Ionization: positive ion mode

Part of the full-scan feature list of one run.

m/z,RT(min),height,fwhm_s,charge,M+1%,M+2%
249.206,29.89,1.8e4,14,-,-,-
189.015,29.89,1.3e4,23,-,-,-
540.622,29.89,7.8e3,16,-,-,-
381.026,29.95,6.3e3,16,-,-,-
308.000,29.99,1.6e4,12,-,-,-
267.236,29.99,9.3e3,20,-,-,-
189.018,30.02,1.0e4,21,-,-,-
541.281,30.07,2.5e4,41,-,-,-
241.074,30.07,1.6e4,57,-,-,-
811.879,30.07,7.8e3,23,-,-,-
381.035,30.13,3.0e4,45,-,-,-
188.019,30.13,1.8e4,99,-,-,-
315.093,30.13,8.0e3,10,-,-,-
224.186,30.16,2.2e4,16,-,-,-
308.000,30.16,1.4e4,8,-,-,-
447.250,30.16,1.2e4,46,-,-,-
223.605,30.19,8.5e3,22,-,-,-
629.260,30.22,2.3e4,10,-,-,-
1119.650,30.22,1.9e4,117,-,-,-
304.634,30.22,1.8e4,184,-,-,-
405.196,30.22,1.4e4,274,-,-,-
540.604,30.22,1.2e4,37,-,-,-
198.185,30.25,1.4e4,16,-,-,-
304.645,30.25,1.0e4,25,-,-,-
378.017,30.30,6.6e3,51,-,-,-
378.049,30.30,5.7e3,16,-,-,-
1124.602,30.33,1.0e4,59,-,-,-
188.021,30.33,7.1e3,26,-,-,-
1146.752,30.37,1.7e4,25,-,-,-
495.113,30.37,1.5e4,41,-,-,-
117.590,30.40,1.0e4,16,-,-,-
405.208,30.43,9.3e3,53,-,-,-
1119.766,30.46,9.1e3,26,-,-,-
224.185,30.49,1.6e4,26,-,-,-
304.645,30.49,8.8e3,28,-,-,-
308.000,30.54,1.4e4,10,-,-,-
117.590,30.54,1.2e4,25,-,-,-
810.349,30.57,5.7e3,18,-,-,-
1147.756,30.60,1.0e4,61,-,-,-
1123.718,30.63,1.1e4,27,-,-,-
811.877,30.63,9.8e3,39,-,-,-
811.438,30.63,8.2e3,43,-,-,-
812.419,30.66,1.5e4,25,-,-,-
810.953,30.66,9.5e3,59,-,-,-
239.211,30.66,7.1e3,9,-,-,-
382.029,30.70,2.3e4,20,-,-,-
1495.733,30.70,1.4e4,30,-,-,-
309.997,30.70,1.4e4,28,-,-,-
315.093,30.70,1.1e4,30,-,-,-
223.610,30.70,8.7e3,20,-,-,-
195.087,30.70,7.1e3,30,-,-,-
1118.794,30.70,6.6e3,11,-,-,-
249.206,30.73,2.0e4,29,-,-,-
1126.683,30.73,1.0e4,20,-,-,-
1497.806,30.73,9.9e3,12,-,-,-
728.364,30.73,6.2e3,17,-,-,-
267.236,30.77,6.7e3,10,-,-,-
1120.655,30.77,6.1e3,12,-,-,-
189.018,30.81,1.1e4,69,-,-,-
381.035,30.84,2.6e4,8,-,-,-
1123.803,30.84,8.1e3,14,-,-,-
376.021,30.84,5.6e3,12,-,-,-
541.280,30.87,2.9e4,18,-,-,-
308.000,30.87,1.7e4,43,-,-,-
304.646,30.90,1.0e4,46,-,-,-
188.019,30.93,1.9e4,43,-,-,-
188.017,30.93,1.7e4,27,-,-,-
610.295,30.93,1.3e4,16,-,-,-
195.087,30.96,1.1e4,12,-,-,-
198.185,30.96,9.7e3,20,-,-,-
469.339,30.96,9.3e3,185,-,-,-
469.362,30.96,6.0e3,10,-,-,-
726.377,31.01,7.2e3,28,-,-,-
244.190,31.04,3.1e4,7,-,-,-
812.419,31.04,1.1e4,12,-,-,-
1124.720,31.04,7.0e3,23,-,-,-
188.021,31.08,7.5e3,22,-,-,-
381.035,31.11,3.1e4,16,-,-,-
188.016,31.11,2.0e4,70,-,-,-
726.345,31.11,1.1e4,66,-,-,-
382.029,31.14,1.9e4,23,-,-,-
495.114,31.14,1.5e4,23,-,-,-
239.212,31.14,1.0e4,32,-,-,-
540.622,31.14,8.4e3,12,-,-,-
1119.764,31.14,6.4e3,14,-,-,-
249.206,31.17,1.9e4,22,-,-,-
1104.705,31.17,1.2e4,23,-,-,-
610.210,31.20,1.4e4,93,-,-,-
223.606,31.20,1.2e4,34,-,-,-
405.459,31.20,9.2e3,22,-,-,-
609.234,31.20,8.4e3,41,-,-,-
728.366,31.25,6.9e3,23,-,-,-
610.273,31.28,2.5e4,38,-,-,-
189.019,31.28,8.6e3,10,-,-,-
381.035,31.31,3.2e4,16,-,-,-
540.927,31.31,5.8e3,28,-,-,-
117.590,31.34,1.3e4,23,-,-,-
142.097,31.34,5.7e3,18,-,-,-
382.029,31.38,2.4e4,11,-,-,-
198.185,31.38,1.1e4,31,-,-,-
304.645,31.38,9.1e3,20,-,-,-
470.356,31.41,3.3e4,106,-,-,-
612.207,31.41,2.1e4,102,-,-,-
380.036,31.41,1.6e4,77,-,-,-
308.000,31.41,1.5e4,17,-,-,-
1101.734,31.44,1.2e4,13,-,-,-
376.020,31.44,8.3e3,45,-,-,-
309.997,31.47,1.5e4,61,-,-,-
143.118,31.47,9.8e3,11,-,-,-
224.185,31.50,1.8e4,7,-,-,-
189.019,31.50,8.0e3,15,-,-,-
382.028,31.53,2.1e4,13,-,-,-
1495.733,31.53,1.8e4,89,-,-,-
188.021,31.53,1.3e4,40,-,-,-
541.281,31.56,2.6e4,35,-,-,-
241.074,31.56,1.1e4,35,-,-,-
1120.653,31.56,7.3e3,43,-,-,-
381.035,31.59,2.6e4,13,-,-,-
188.019,31.59,1.9e4,76,-,-,-
540.938,31.59,7.1e3,15,-,-,-
224.185,31.63,1.8e4,9,-,-,-
324.207,31.66,6.2e3,17,-,-,-
641.270,31.69,1.9e4,58,-,-,-
1118.762,31.69,1.1e4,50,1,89,-
405.208,31.69,8.7e3,40,-,-,-
189.019,31.69,7.9e3,28,-,-,-
381.035,31.72,2.9e4,8,-,-,-
551.852,31.72,2.2e4,13,-,-,-
308.000,31.72,1.5e4,17,-,-,-
546.278,31.72,1.2e4,9,-,-,-
117.590,31.72,1.1e4,21,-,-,-
1124.601,31.72,1.0e4,40,-,-,-
391.284,31.72,8.9e3,40,-,-,-
559.341,31.72,8.7e3,21,-,-,-
378.017,31.72,7.2e3,45,-,-,-
249.202,31.72,5.5e3,11,-,-,-
611.263,31.72,5.4e3,15,-,-,-
812.417,31.75,1.3e4,25,-,-,-
810.954,31.75,8.8e3,30,-,-,-
541.281,31.78,2.5e4,36,-,-,-
249.207,31.78,1.6e4,13,-,-,-
469.347,31.78,1.2e4,26,-,-,-
811.440,31.78,6.5e3,30,-,-,-
559.363,31.82,1.3e4,52,-,-,-
382.029,31.85,2.1e4,38,-,-,-
843.454,31.85,1.3e4,81,-,-,-
726.326,31.85,1.3e4,21,-,-,-
249.206,31.88,2.2e4,21,-,-,-
1101.618,31.88,1.5e4,252,-,-,-
811.903,31.88,1.5e4,49,-,-,-
315.093,31.88,1.3e4,65,-,-,-
1118.794,31.88,9.5e3,25,-,-,-
143.118,31.88,6.4e3,19,-,-,-
726.345,31.91,6.4e3,15,-,-,-
1104.704,31.97,1.1e4,53,-,-,-
609.234,31.97,9.7e3,17,-,-,-
142.097,31.97,7.8e3,23,-,-,-
405.201,31.97,7.5e3,25,-,-,-
328.167,32.00,2.3e4,11,-,-,-
304.646,32.00,8.5e3,28,-,-,-
493.117,32.04,1.7e4,34,-,-,-
143.118,32.04,1.0e4,19,-,-,-
224.185,32.07,1.8e4,15,-,-,-
377.046,32.07,1.1e4,65,-,-,-
811.878,32.07,9.6e3,60,-,-,-
117.590,32.07,8.0e3,40,-,-,-
308.000,32.13,1.7e4,28,-,-,-
189.017,32.13,1.3e4,43,-,-,-
379.043,32.13,8.3e3,17,-,-,-
198.185,32.16,1.0e4,24,-,-,-
249.206,32.19,2.0e4,17,-,-,-
540.622,32.19,5.5e3,19,-,-,-
188.017,32.22,1.8e4,36,-,-,-
391.284,32.25,7.8e3,13,-,-,-
381.026,32.29,6.3e3,22,-,-,-
382.029,32.32,1.8e4,8,-,-,-
224.185,32.32,1.6e4,14,-,-,-
241.074,32.32,1.2e4,67,-,-,-
551.331,32.32,6.1e3,26,-,-,-
381.035,32.35,3.2e4,41,-,-,-
541.273,32.35,9.8e3,17,-,-,-
405.201,32.35,8.6e3,43,-,-,-
609.235,32.35,7.6e3,20,-,-,-
235.185,32.38,5.4e3,20,-,-,-
343.292,32.41,3.2e4,11,-,-,-
223.602,32.41,1.5e4,13,-,-,-
540.604,32.41,1.1e4,16,-,-,-
559.363,32.41,1.0e4,18,-,-,-
309.997,32.44,1.6e4,60,-,-,-
561.840,32.47,9.3e3,20,-,-,-
610.273,32.50,2.5e4,60,-,-,-
469.347,32.50,1.1e4,35,-,-,-
1126.686,32.50,1.1e4,28,-,-,-
195.087,32.50,9.1e3,13,-,-,-
810.346,32.50,6.4e3,13,-,-,-
249.206,32.53,1.7e4,20,-,-,-
304.645,32.53,9.1e3,26,-,-,-
811.437,32.53,6.7e3,15,-,-,-
188.016,32.56,2.2e4,54,-,-,-
188.019,32.56,2.0e4,29,-,-,-
